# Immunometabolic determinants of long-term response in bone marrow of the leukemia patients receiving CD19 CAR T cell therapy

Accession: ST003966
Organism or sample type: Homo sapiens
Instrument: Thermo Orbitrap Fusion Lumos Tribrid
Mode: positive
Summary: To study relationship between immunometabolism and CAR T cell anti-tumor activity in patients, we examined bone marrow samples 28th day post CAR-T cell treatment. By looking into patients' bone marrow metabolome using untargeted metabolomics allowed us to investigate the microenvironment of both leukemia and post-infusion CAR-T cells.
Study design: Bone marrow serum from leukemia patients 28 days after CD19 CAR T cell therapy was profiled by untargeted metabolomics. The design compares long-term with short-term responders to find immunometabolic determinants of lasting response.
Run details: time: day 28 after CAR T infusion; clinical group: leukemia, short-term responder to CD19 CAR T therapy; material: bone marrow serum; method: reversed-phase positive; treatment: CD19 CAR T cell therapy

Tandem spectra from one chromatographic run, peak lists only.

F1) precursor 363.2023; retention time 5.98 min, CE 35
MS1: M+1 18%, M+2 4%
{"Mz": [126.091,193.095,194.098],
 "ab": [3,100,1]}

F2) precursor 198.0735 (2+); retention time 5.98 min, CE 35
{"Mz": [58.065,69.033,98.060,98.096,108.044,109.052,112.976,126.091,127.094,156.047,157.989,172.005,175.561,176.000,182.026,184.005,184.567,185.013,190.056,198.072,200.036,243.042],
 "ab": [3,12,2,5,5,2,2,100,7,3,37,2,4,4,15,3,3,2,2,72,20,9]}

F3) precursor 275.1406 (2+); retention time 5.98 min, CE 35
{"Mz": [126.091,132.049,153.102,156.558,175.566,176.580,182.048,185.586,190.086,190.587,199.091,199.593,209.059,210.599,227.070,245.081,275.138],
 "ab": [19,1,1,1,1,4,1,2,100,12,74,9,4,3,12,3,2]}

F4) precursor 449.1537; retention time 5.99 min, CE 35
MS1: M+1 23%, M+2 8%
{"Mz": [110.096,126.091,137.107,184.008,192.013,206.029,208.045,210.024,223.056,224.040,233.040,235.056,236.040,251.050,252.034,253.066,261.035,278.050,279.045,280.047,403.145],
 "ab": [2,34,1,3,1,3,2,2,3,7,3,8,22,23,2,5,6,1,100,2,2]}

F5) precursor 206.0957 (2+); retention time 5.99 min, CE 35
{"Mz": [69.033,80.945,98.096,111.044,116.966,126.091,127.094,129.054,141.978,149.571,160.581,161.589,164.050,164.994,169.586,170.075,183.092,183.584,188.086,192.097,192.598,231.092],
 "ab": [10,5,5,4,4,100,7,7,19,9,8,4,16,4,5,6,7,6,30,50,9,47]}

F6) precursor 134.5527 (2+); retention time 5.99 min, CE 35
{"Mz": [45.033,50.725,56.965,59.049,59.067,69.033,73.064,74.937,79.054,81.070,91.054,93.070,95.049,96.044,106.065,107.085,114.038,123.044,126.091,132.049,178.285,203.956],
 "ab": [68,21,96,34,45,15,15,17,68,14,48,37,42,33,18,41,34,100,59,73,27,14]}

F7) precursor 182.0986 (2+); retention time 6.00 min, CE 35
{"Mz": [69.033,80.049,80.945,98.955,108.044,112.971,113.963,116.966,125.054,126.091,130.981,139.982,140.070,140.966,144.050,158.976,168.592,182.097,184.082,186.097,211.092,229.103],
 "ab": [11,6,19,16,69,16,28,55,6,63,91,22,7,29,7,44,9,100,9,16,8,6]}

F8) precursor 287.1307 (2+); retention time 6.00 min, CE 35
{"Mz": [126.091,127.095,149.600,149.610,149.620,149.630,174.034,181.018,192.045,198.070,199.029,201.578,202.076,202.577,216.081,224.040,227.024,231.092,251.050,252.052,259.087,269.016],
 "ab": [66,3,4,7,7,4,21,14,8,39,24,7,80,12,25,5,4,3,27,3,100,4]}

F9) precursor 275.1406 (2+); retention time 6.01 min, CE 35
{"Mz": [126.091,148.845,149.573,149.581,149.591,149.600,149.610,149.620,149.630,149.639,149.647,149.657,178.290,190.086,190.588,196.904,199.091,199.593,224.898,227.070,252.893,366.986],
 "ab": [41,8,11,11,18,38,66,56,30,12,15,9,21,88,21,11,100,24,28,12,11,9]}

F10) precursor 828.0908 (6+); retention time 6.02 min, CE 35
{"Mz": [129.102,213.086,226.119,240.134,244.129,544.208,769.642,769.894,774.147,774.400,819.427,822.413,825.089,825.248,826.181,826.432,828.089,830.904,831.409,907.469,935.971,936.479],
 "ab": [11,2,2,2,1,1,1,1,2,2,1,1,1,1,2,2,100,3,3,2,2,2]}

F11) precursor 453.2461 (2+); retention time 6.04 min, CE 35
{"Mz": [86.096,120.081,121.084,129.102,158.092,173.092,175.119,201.087,233.165,234.168,243.145,261.160,262.163,332.197,388.230,445.251,446.254,453.245,574.293,575.296,645.330,646.333],
 "ab": [33,100,7,4,5,4,10,4,58,8,4,29,4,5,3,22,5,16,12,3,41,13]}

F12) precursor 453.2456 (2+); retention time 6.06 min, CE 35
{"Mz": [86.096,87.100,120.081,121.084,129.102,158.092,173.092,175.119,178.291,233.165,234.168,243.144,261.159,262.163,332.196,445.251,446.253,574.294,575.297,645.330,646.333,647.335],
 "ab": [37,6,100,26,5,6,4,11,9,47,24,4,24,14,6,15,15,8,12,23,44,14]}

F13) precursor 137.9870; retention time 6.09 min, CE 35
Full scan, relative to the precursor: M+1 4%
{"Mz": [41.039,48.906,55.934,67.054,69.096,78.949,79.054,81.070,92.049,93.069,95.049,95.085,96.960,114.970,137.986],
 "ab": [2,2,40,2,3,100,3,6,3,2,2,4,28,78,14]}

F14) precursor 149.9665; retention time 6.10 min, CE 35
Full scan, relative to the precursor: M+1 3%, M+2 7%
{"Mz": [42.034,45.033,60.986,65.039,78.997,97.007,99.003,105.033,108.080,122.019,132.080],
 "ab": [60,42,35,32,77,39,68,30,100,73,48]}

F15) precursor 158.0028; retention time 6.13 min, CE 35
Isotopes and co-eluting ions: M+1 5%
{"Mz": [41.038,42.034,43.018,55.054,55.934,56.965,57.070,60.986,63.002,70.065,72.937,74.937,75.935,78.997,80.945,93.946,95.085,97.007,106.992,116.962,116.966,125.002],
 "ab": [3,3,4,2,3,4,3,20,5,3,2,2,7,100,6,3,4,98,56,2,4,24]}

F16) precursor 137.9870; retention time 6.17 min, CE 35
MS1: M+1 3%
{"Mz": [41.038,43.018,53.893,55.934,61.947,67.054,78.949,81.069,82.073,92.057,95.085,96.960,110.060,114.970,121.088,124.966,137.986],
 "ab": [4,3,2,41,3,5,100,7,3,4,4,34,3,85,2,3,14]}

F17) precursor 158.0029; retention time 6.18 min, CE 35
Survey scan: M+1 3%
{"Mz": [41.038,42.034,43.018,55.054,55.934,56.965,60.986,63.002,67.054,70.065,74.937,75.935,78.997,80.945,93.946,95.085,97.007,106.992,116.962,116.966,125.002,134.973],
 "ab": [2,2,2,2,2,5,21,4,2,3,2,9,100,6,3,4,87,47,2,4,21,2]}

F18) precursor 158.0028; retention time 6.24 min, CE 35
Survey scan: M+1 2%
{"Mz": [42.034,43.018,55.054,55.934,56.965,57.070,58.065,60.986,63.002,67.054,69.070,70.065,75.935,78.997,80.945,93.946,95.085,97.007,106.992,116.962,116.966,125.002],
 "ab": [2,2,2,2,3,2,2,25,3,3,2,4,9,100,5,2,4,84,50,2,3,22]}

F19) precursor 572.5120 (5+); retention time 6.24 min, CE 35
{"Mz": [155.081,169.133,173.128,201.123,228.134,509.267,509.601,607.664,607.998,608.332,626.671,627.005,627.339,714.870,715.372,763.397,763.898,764.398,764.899,812.931,813.432,911.494],
 "ab": [14,21,37,24,14,31,21,33,36,22,19,21,14,20,15,100,88,49,21,23,18,15]}

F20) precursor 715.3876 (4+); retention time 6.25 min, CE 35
{"Mz": [169.133,173.128,201.123,607.664,607.999,715.383,763.397,763.898,764.399,811.100,811.434,811.768,812.932,813.433,887.142,910.991,911.493,911.993,912.495,939.502,940.004,940.504],
 "ab": [28,52,37,37,40,37,100,91,45,25,34,26,28,25,27,79,86,42,22,53,52,34]}

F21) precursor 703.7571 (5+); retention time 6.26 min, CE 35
{"Mz": [126.055,173.128,186.076,201.123,204.086,274.092,292.103,607.998,715.638,715.887,763.397,763.898,910.991,911.493,911.992,939.503,940.003,953.513,953.848,954.182,954.515,954.848],
 "ab": [24,29,27,23,45,100,32,21,21,22,40,40,29,45,22,22,25,26,57,57,30,22]}

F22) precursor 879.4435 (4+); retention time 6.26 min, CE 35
{"Mz": [173.128,186.076,201.123,204.086,274.092,292.103,766.658,953.512,953.847,954.181,954.515,1021.205,1021.540,1021.874,1022.208,1075.223,1075.560,1075.891,1216.143,1216.644,1217.145,1430.765],
 "ab": [24,22,25,32,88,29,21,47,61,62,25,66,83,100,46,30,42,44,30,33,25,24]}

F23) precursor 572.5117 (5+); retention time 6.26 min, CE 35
{"Mz": [169.133,173.128,201.123,228.134,456.251,509.266,509.600,607.663,607.997,608.331,626.670,627.004,627.338,714.869,715.371,717.382,763.396,763.897,764.398,764.898,813.431,911.493],
 "ab": [21,37,25,16,20,19,23,22,41,31,17,24,20,17,19,17,73,100,57,25,28,18]}

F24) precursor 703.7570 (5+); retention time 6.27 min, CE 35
{"Mz": [126.055,173.128,186.076,201.123,204.086,274.092,292.103,715.636,715.885,763.397,763.898,764.398,910.990,911.492,911.993,939.502,940.001,953.847,954.180,954.513,954.848,1216.645],
 "ab": [26,27,25,25,45,100,33,27,19,45,35,19,28,44,20,21,25,75,50,28,23,19]}

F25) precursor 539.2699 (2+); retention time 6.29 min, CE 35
{"Mz": [86.096,120.081,121.084,127.050,158.092,175.119,233.165,261.160,320.124,388.230,405.213,433.208,445.252,453.245,504.245,539.269,574.294,575.296,633.287,645.331,646.333,758.414],
 "ab": [11,100,5,4,4,10,6,4,23,5,4,9,28,6,7,9,30,6,4,55,14,10]}

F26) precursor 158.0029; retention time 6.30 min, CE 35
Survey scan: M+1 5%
{"Mz": [41.038,42.034,43.018,55.934,56.965,60.986,63.002,67.054,69.070,70.065,74.937,75.935,78.997,80.945,95.049,95.085,97.007,98.955,102.013,106.992,116.966,125.002],
 "ab": [2,2,2,2,5,23,5,2,2,3,2,8,100,7,2,7,95,2,2,51,4,26]}

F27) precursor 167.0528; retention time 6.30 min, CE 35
{"Mz": [43.018,56.965,79.054,79.949,80.945,84.959,102.970,107.085,115.970,116.966,121.084,125.986],
 "ab": [3,23,2,2,2,100,7,1,2,2,2,1]}

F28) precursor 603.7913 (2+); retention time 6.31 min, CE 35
{"Mz": [88.039,120.081,169.061,175.119,235.108,284.087,302.098,403.161,421.172,431.156,445.251,446.254,544.239,562.250,574.293,575.296,603.790,615.276,645.330,646.333,758.413,759.416],
 "ab": [8,63,11,15,8,22,15,15,7,16,46,7,14,12,42,9,60,8,100,24,30,10]}

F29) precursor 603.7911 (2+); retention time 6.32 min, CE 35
{"Mz": [88.039,120.081,121.084,169.061,175.119,284.087,302.098,403.161,431.155,432.158,445.251,446.254,544.240,545.242,574.293,575.296,605.295,645.330,646.333,647.335,758.414,759.416],
 "ab": [12,96,19,19,24,30,18,17,18,12,49,33,12,12,40,37,17,87,100,23,21,34]}

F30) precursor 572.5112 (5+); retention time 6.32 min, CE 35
{"Mz": [169.133,173.128,197.128,201.123,509.267,509.601,607.663,607.998,608.332,626.670,627.004,627.338,714.870,715.372,717.049,763.397,763.898,764.398,764.898,812.931,813.432,813.932],
 "ab": [18,33,14,22,24,18,27,25,19,20,16,16,21,14,15,100,83,44,15,15,23,13]}
